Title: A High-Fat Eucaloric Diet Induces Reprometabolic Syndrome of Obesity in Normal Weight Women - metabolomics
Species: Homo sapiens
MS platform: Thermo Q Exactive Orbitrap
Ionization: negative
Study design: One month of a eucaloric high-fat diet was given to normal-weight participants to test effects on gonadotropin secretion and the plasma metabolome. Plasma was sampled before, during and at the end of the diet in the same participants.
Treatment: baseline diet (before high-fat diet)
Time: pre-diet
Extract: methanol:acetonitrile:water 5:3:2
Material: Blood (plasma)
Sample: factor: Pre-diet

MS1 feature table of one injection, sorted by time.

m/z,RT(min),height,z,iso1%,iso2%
175.098,2.98,2.6e5,-,-,-
166.061,2.98,2.5e5,-,-,-
242.116,2.98,2.5e5,-,-,-
199.098,2.98,2.3e5,-,-,-
123.066,2.98,2.3e5,-,-,-
170.071,2.98,2.3e5,-,-,-
270.111,2.98,2.1e5,-,-,-
268.132,2.98,2.0e5,-,-,-
139.050,2.98,2.0e5,-,-,-
229.121,2.98,2.0e5,-,-,-
128.034,2.98,2.0e5,-,-,-
242.105,2.98,1.9e5,-,-,-
265.121,2.98,1.8e5,-,-,-
319.143,2.98,1.8e5,-,-,-
240.089,2.98,1.8e5,-,-,-
131.060,2.98,1.7e5,-,-,-
217.084,2.98,1.7e5,-,-,-
174.086,2.98,1.7e5,-,-,-
253.084,2.98,1.7e5,-,-,-
219.088,2.98,1.7e5,-,-,-
215.093,2.98,1.7e5,-,-,-
267.100,2.98,1.6e5,-,-,-
374.281,2.98,1.5e5,-,-,-
253.096,2.98,1.5e5,-,-,-
178.073,2.98,1.4e5,-,-,-
190.061,2.98,1.4e5,-,-,-
263.105,2.98,1.3e5,-,-,-
258.100,2.98,1.3e5,-,-,-
207.088,2.98,1.3e5,-,-,-
290.116,2.98,1.3e5,-,-,-
294.111,2.98,1.3e5,-,-,-
230.068,2.98,1.2e5,-,-,-
235.074,2.98,1.2e5,-,-,-
140.939,2.98,1.2e5,-,-,-
309.122,2.98,1.2e5,-,-,-
192.088,2.98,1.2e5,-,-,-
253.104,2.98,1.2e5,-,-,-
367.297,2.98,1.2e5,-,-,-
389.289,2.98,1.1e5,-,-,-
220.084,2.98,1.1e5,-,-,-
320.138,2.98,1.1e5,-,-,-
185.070,2.98,1.1e5,-,-,-
154.040,2.98,1.1e5,-,-,-
215.009,2.98,9.8e4,-,-,-
125.034,2.98,3.4e5,-,-,-
116.923,2.98,3.4e5,-,-,-
65.060,2.98,3.3e5,-,-,-
729.626,2.98,2.7e5,-,-,-
539.432,2.98,2.6e5,-,-,-
355.159,2.98,2.5e5,-,-,-
742.540,2.98,2.1e5,1,46,-
807.603,2.98,1.5e5,-,-,-
768.549,2.98,1.4e5,-,-,-
793.550,2.98,1.4e5,-,-,-
353.282,2.98,1.2e5,-,-,-
887.558,2.98,1.1e5,-,-,-
87.951,2.98,8.8e4,-,-,-
228.089,2.99,3.7e5,-,-,-
115.029,2.99,3.6e5,-,-,-
417.341,2.99,2.9e5,-,-,-
559.471,2.99,2.0e5,-,-,-
282.111,2.99,2.0e5,-,-,-
172.051,2.99,1.9e5,-,-,-
93.044,2.99,1.8e5,-,-,-
292.132,2.99,1.7e5,-,-,-
244.084,2.99,1.6e5,-,-,-
212.069,2.99,1.5e5,-,-,-
317.127,2.99,1.4e5,-,-,-
139.061,2.99,1.1e5,-,-,-
194.905,2.99,1.1e5,-,-,-
110.023,2.99,1.1e5,-,-,-
163.098,2.99,1.0e5,-,-,-
148.070,2.99,2.7e5,-,-,-
206.068,2.99,1.0e5,-,-,-
318.122,2.99,9.5e4,-,-,-
94.040,3.00,3.6e5,-,-,-
750.544,3.00,3.5e5,-,-,-
84.008,3.00,3.2e5,-,-,-
722.514,3.00,2.8e5,-,-,-
776.555,3.00,2.6e5,-,-,-
119.043,3.00,2.5e5,-,-,-
152.045,3.00,2.4e5,-,-,-
151.061,3.00,2.4e5,-,-,-
280.132,3.00,2.3e5,-,-,-
203.057,3.00,2.0e5,-,-,-
179.093,3.00,1.6e5,-,-,-
303.111,3.00,1.6e5,-,-,-
67.950,3.00,1.5e5,-,-,-
307.143,3.00,1.5e5,-,-,-
245.116,3.00,1.3e5,-,-,-
137.071,3.00,1.3e5,-,-,-
108.046,3.00,1.2e5,-,-,-
124.058,3.00,1.2e5,-,-,-
133.040,3.00,3.7e5,-,-,-
116.931,3.00,2.5e5,-,-,-
253.121,3.00,2.4e5,-,-,-
199.081,3.00,2.2e5,-,-,-
231.100,3.00,2.0e5,-,-,-
312.172,3.00,1.9e5,-,-,-
120.043,3.00,1.7e5,-,-,-
164.057,3.00,1.7e5,-,-,-
122.054,3.00,1.7e5,-,-,-
203.104,3.00,1.6e5,-,-,-
443.357,3.00,1.5e5,-,-,-
296.127,3.00,1.4e5,-,-,-
218.068,3.00,1.4e5,-,-,-
724.528,3.00,1.3e5,-,-,-
317.226,3.01,2.3e5,-,-,-
226.073,3.01,1.7e5,-,-,-
346.287,3.01,1.6e5,-,-,-
418.308,3.01,1.4e5,-,-,-
236.094,3.01,1.2e5,-,-,-
755.642,3.01,3.9e5,1,49,-
67.950,3.01,3.8e5,-,-,-
700.529,3.01,3.6e5,-,-,-
886.554,3.01,2.9e5,-,-,-
400.297,3.01,2.4e5,-,-,-
381.174,3.01,2.2e5,-,-,-
716.524,3.01,2.0e5,-,-,-
379.297,3.01,2.0e5,-,-,-
834.622,3.01,1.7e5,-,-,-
154.061,3.01,1.7e5,-,-,-
393.313,3.01,1.5e5,-,-,-
68.062,3.01,1.4e5,-,-,-
194.049,3.01,1.4e5,-,-,-
861.550,3.01,1.3e5,-,-,-
217.120,3.01,1.3e5,-,-,-
740.521,3.01,1.2e5,-,-,-
689.522,3.01,1.1e5,-,-,-
163.025,3.01,9.3e4,-,-,-
116.923,3.02,3.9e5,-,-,-
96.008,3.02,3.0e5,-,-,-
363.252,3.02,2.9e5,-,-,-
131.009,3.02,1.9e5,-,-,-
84.019,3.02,1.5e5,-,-,-
265.148,3.03,3.0e5,-,-,-
180.033,3.03,2.6e5,-,-,-
341.270,3.03,1.9e5,-,-,-
723.518,3.03,1.5e5,-,-,-
751.548,3.03,1.5e5,-,-,-
365.281,3.03,1.1e5,-,-,-
253.104,3.03,9.8e4,-,-,-
449.364,3.03,9.1e4,-,-,-
591.463,3.03,1.5e5,-,-,-
156.030,3.03,9.4e4,-,-,-
87.951,3.03,9.1e4,-,-,-
140.024,3.03,8.4e4,-,-,-
190.109,3.04,1.1e5,-,-,-
206.076,3.05,9.1e4,-,-,-
449.295,3.05,8.9e4,-,-,-
792.578,3.05,1.1e5,-,-,-
389.331,3.05,1.1e5,-,-,-
162.086,3.05,9.5e4,-,-,-
94.979,3.05,7.6e4,-,-,-
97.328,3.05,6.4e4,-,-,-
802.562,3.06,1.2e5,-,-,-
594.376,3.06,9.3e4,-,-,-
124.998,3.06,8.4e4,-,-,-
267.233,3.07,1.3e5,-,-,-
836.536,3.07,8.6e4,-,-,-
365.219,3.07,6.0e4,-,-,-
160.934,3.07,7.0e4,-,-,-
597.369,3.08,2.9e5,-,-,-
701.595,3.10,2.5e5,-,-,-
222.078,3.10,2.3e5,-,-,-
93.027,3.10,2.1e5,-,-,-
199.062,3.10,1.7e5,-,-,-
147.055,3.10,1.1e5,-,-,-
207.088,3.10,8.2e4,-,-,-
110.023,3.10,8.1e4,-,-,-
777.561,3.10,6.7e4,-,-,-
228.100,3.10,4.0e5,-,-,-
293.127,3.10,3.1e5,-,-,-
160.070,3.10,3.1e5,-,-,-
611.384,3.10,2.9e5,1,48,-
179.057,3.10,2.8e5,-,-,-
189.089,3.10,2.4e5,-,-,-
267.112,3.10,2.4e5,-,-,-
193.072,3.10,2.2e5,-,-,-
268.095,3.10,1.9e5,-,-,-
149.054,3.10,1.6e5,-,-,-
176.046,3.10,1.6e5,-,-,-
256.095,3.10,1.5e5,-,-,-
280.095,3.10,1.5e5,-,-,-
269.116,3.10,1.5e5,-,-,-
213.097,3.10,1.5e5,-,-,-
816.578,3.10,1.5e5,-,-,-
201.097,3.10,1.5e5,-,-,-
246.100,3.10,1.5e5,-,-,-
145.059,3.10,1.5e5,-,-,-
213.078,3.10,1.5e5,-,-,-
259.095,3.10,1.4e5,-,-,-
253.104,3.10,1.4e5,-,-,-
236.094,3.10,1.4e5,-,-,-
340.203,3.10,1.2e5,-,-,-
318.122,3.10,1.2e5,-,-,-
779.570,3.10,1.2e5,-,-,-
284.127,3.10,1.2e5,-,-,-
294.111,3.10,1.1e5,-,-,-
306.122,3.10,1.1e5,-,-,-
139.061,3.10,1.1e5,-,-,-
220.084,3.10,9.4e4,-,-,-
724.529,3.10,9.3e4,-,-,-
216.052,3.10,8.8e4,-,-,-
657.336,3.10,8.8e4,-,-,-
256.132,3.10,8.6e4,-,-,-
115.075,3.10,8.4e4,-,-,-
141.066,3.10,8.3e4,-,-,-
211.082,3.10,8.2e4,-,-,-
144.030,3.10,8.1e4,-,-,-
297.153,3.11,3.8e5,-,-,-
362.286,3.11,1.5e5,-,-,-
671.351,3.11,1.3e5,-,-,-
389.288,3.11,9.7e4,-,-,-
785.671,3.11,9.4e4,-,-,-
535.406,3.11,8.4e4,-,-,-
702.598,3.11,1.3e5,-,-,-
248.080,3.11,8.1e4,-,-,-
451.325,3.11,7.3e4,-,-,-
76.986,3.11,6.8e4,-,-,-
449.295,3.11,6.7e4,-,-,-
135.944,3.12,2.2e5,-,-,-
598.371,3.12,1.2e5,-,-,-
285.083,3.12,1.1e5,-,-,-
201.957,3.12,8.2e4,-,-,-
365.219,3.12,7.3e4,-,-,-
593.374,3.12,2.1e5,-,-,-
580.361,3.12,1.2e5,-,-,-
612.332,3.12,1.2e5,-,-,-
239.060,3.12,1.1e5,-,-,-
241.217,3.12,9.7e4,-,-,-
157.122,3.12,7.6e4,-,-,-
539.432,3.13,9.1e4,-,-,-
238.093,3.13,8.2e4,-,-,-
599.545,3.14,1.2e5,-,-,-
378.294,3.14,9.5e4,-,-,-
116.923,3.16,3.5e5,-,-,-
164.065,3.16,2.2e5,-,-,-
226.092,3.16,1.8e5,-,-,-
203.068,3.16,1.4e5,-,-,-
137.082,3.16,1.2e5,-,-,-
296.127,3.16,1.1e5,-,-,-
309.122,3.16,1.1e5,-,-,-
171.030,3.16,8.4e4,-,-,-
216.052,3.16,8.3e4,-,-,-
346.154,3.16,8.1e4,-,-,-
133.998,3.16,8.0e4,-,-,-
168.077,3.16,7.9e4,-,-,-
186.066,3.16,6.2e4,-,-,-
66.016,3.17,6.2e4,-,-,-
140.024,3.17,9.7e4,-,-,-
425.364,3.18,1.5e5,-,-,-
96.019,3.19,1.0e5,-,-,-
861.550,3.19,8.2e4,-,-,-
83.026,3.19,1.0e5,-,-,-
117.931,3.19,8.4e4,-,-,-
106.047,3.19,7.8e4,-,-,-
239.060,3.19,7.6e4,-,-,-
209.083,3.19,6.3e4,-,-,-
657.336,3.20,1.1e5,-,-,-
140.985,3.20,1.0e5,-,-,-
76.986,3.20,9.4e4,-,-,-
110.023,3.20,9.2e4,-,-,-
306.122,3.20,8.4e4,-,-,-
346.154,3.20,8.2e4,-,-,-
92.013,3.20,7.8e4,-,-,-
112.014,3.20,7.7e4,-,-,-
599.545,3.20,2.0e5,-,-,-
534.354,3.20,1.5e5,-,-,-
265.096,3.20,1.5e5,-,-,-
206.076,3.20,9.7e4,-,-,-
449.295,3.20,6.6e4,-,-,-
294.123,3.20,6.2e4,-,-,-
417.323,3.21,2.7e5,-,-,-
403.307,3.21,2.0e5,-,-,-
128.009,3.21,8.6e4,-,-,-
194.048,3.21,7.4e4,-,-,-
365.219,3.21,7.3e4,-,-,-
836.536,3.21,7.0e4,-,-,-
351.203,3.21,6.9e4,-,-,-
185.070,3.22,1.1e5,-,-,-
116.893,3.22,8.2e4,-,-,-
295.106,3.22,7.5e4,-,-,-
802.561,3.22,6.0e4,-,-,-
319.143,3.22,1.4e5,-,-,-
124.998,3.23,8.6e4,-,-,-
295.264,3.23,3.7e5,-,-,-
172.026,3.24,8.7e4,-,-,-
128.024,3.25,1.2e5,-,-,-
121.014,3.25,1.0e5,-,-,-
160.025,3.25,7.9e4,-,-,-
147.074,3.25,7.8e4,-,-,-
76.986,3.25,7.5e4,-,-,-
231.089,3.25,7.4e4,-,-,-
150.049,3.25,7.0e4,-,-,-
593.480,3.27,1.3e5,-,-,-
201.957,3.27,9.5e4,-,-,-
139.014,3.27,7.3e4,-,-,-
785.671,3.27,7.0e4,-,-,-
116.924,3.28,3.7e5,-,-,-
94.028,3.28,1.1e5,-,-,-
186.066,3.28,8.3e4,-,-,-
162.086,3.29,9.6e4,-,-,-
279.111,3.29,3.6e5,-,-,-
305.127,3.29,3.1e5,-,-,-
291.112,3.29,2.7e5,-,-,-
344.138,3.29,1.3e5,-,-,-
295.143,3.29,9.7e4,-,-,-
205.966,3.29,9.3e4,-,-,-
200.077,3.29,8.1e4,-,-,-
285.111,3.29,7.4e4,-,-,-
140.939,3.29,7.2e4,-,-,-
298.156,3.29,7.1e4,-,-,-
290.116,3.30,1.4e5,-,-,-
176.065,3.30,8.8e4,-,-,-
172.026,3.31,1.2e5,-,-,-
161.010,3.32,9.7e4,-,-,-
180.041,3.32,6.7e4,-,-,-
346.154,3.32,9.4e4,-,-,-
151.070,3.33,8.3e4,-,-,-
158.059,3.33,7.3e4,-,-,-
309.122,3.33,1.1e5,-,-,-
330.122,3.33,9.8e4,-,-,-
107.046,3.33,7.2e4,-,-,-
148.087,3.33,5.9e4,-,-,-
295.265,3.34,1.2e5,-,-,-
299.099,3.34,1.1e5,-,-,-
128.009,3.34,9.1e4,-,-,-
117.931,3.34,7.9e4,-,-,-
187.037,3.34,7.8e4,-,-,-
158.054,3.35,3.2e5,-,-,-
187.081,3.35,3.1e5,-,-,-
332.138,3.35,1.6e5,-,-,-
66.016,3.35,8.5e4,-,-,-
256.132,3.35,8.4e4,-,-,-
294.123,3.35,7.9e4,-,-,-
132.032,3.35,6.8e4,-,-,-
100.039,3.37,1.8e5,-,-,-
207.088,3.37,8.7e4,-,-,-
228.108,3.37,8.4e4,-,-,-
85.003,3.37,2.8e5,-,-,-
112.998,3.37,1.4e5,-,-,-
206.076,3.37,9.9e4,-,-,-
197.065,3.37,7.0e4,-,-,-
176.065,3.38,7.2e4,-,-,-
728.552,3.38,6.5e4,-,-,-
306.122,3.38,1.2e5,-,-,-
238.093,3.38,1.0e5,-,-,-
206.068,3.38,1.0e5,-,-,-
220.084,3.38,9.4e4,-,-,-
92.013,3.38,6.7e4,-,-,-
84.021,3.39,1.2e5,-,-,-
593.479,3.40,1.9e5,-,-,-
473.385,3.40,8.4e4,-,-,-
79.016,3.41,9.1e4,-,-,-
99.990,3.41,7.0e4,-,-,-
109.022,3.41,6.5e4,-,-,-
134.054,3.41,3.6e5,-,-,-
249.089,3.41,2.4e5,-,-,-
202.037,3.41,1.1e5,-,-,-
205.966,3.41,1.1e5,-,-,-
175.073,3.41,8.9e4,-,-,-
289.096,3.41,8.8e4,-,-,-
83.000,3.41,8.1e4,-,-,-
271.095,3.41,8.0e4,-,-,-
334.154,3.41,7.3e4,-,-,-
189.097,3.41,7.1e4,-,-,-
139.014,3.41,7.1e4,-,-,-
111.038,3.41,6.9e4,-,-,-
175.081,3.41,6.3e4,-,-,-
116.924,3.42,2.9e5,-,-,-
201.052,3.42,9.1e4,-,-,-
194.048,3.42,7.7e4,-,-,-
362.286,3.42,7.3e4,-,-,-
453.271,3.42,6.4e4,-,-,-
346.154,3.43,9.0e4,-,-,-
139.061,3.43,7.0e4,-,-,-
211.081,3.45,9.7e4,-,-,-
152.009,3.45,7.0e4,-,-,-
106.070,3.47,1.1e5,-,-,-
154.025,3.47,7.5e4,-,-,-
131.043,3.48,3.6e5,-,-,-
102.008,3.48,3.6e5,-,-,-
181.051,3.48,2.2e5,-,-,-
253.096,3.48,1.8e5,-,-,-
239.069,3.48,1.3e5,-,-,-
142.015,3.48,1.2e5,-,-,-
245.116,3.48,9.5e4,-,-,-
117.008,3.48,8.6e4,-,-,-
158.059,3.48,8.4e4,-,-,-
194.047,3.48,8.3e4,-,-,-
323.138,3.48,7.5e4,-,-,-
121.022,3.48,6.8e4,-,-,-
258.111,3.48,6.6e4,-,-,-
267.100,3.49,1.2e5,-,-,-
445.372,3.49,7.1e4,-,-,-
151.050,3.49,1.8e5,-,-,-
351.252,3.49,1.5e5,-,-,-
91.012,3.49,1.3e5,-,-,-
140.024,3.49,1.2e5,-,-,-
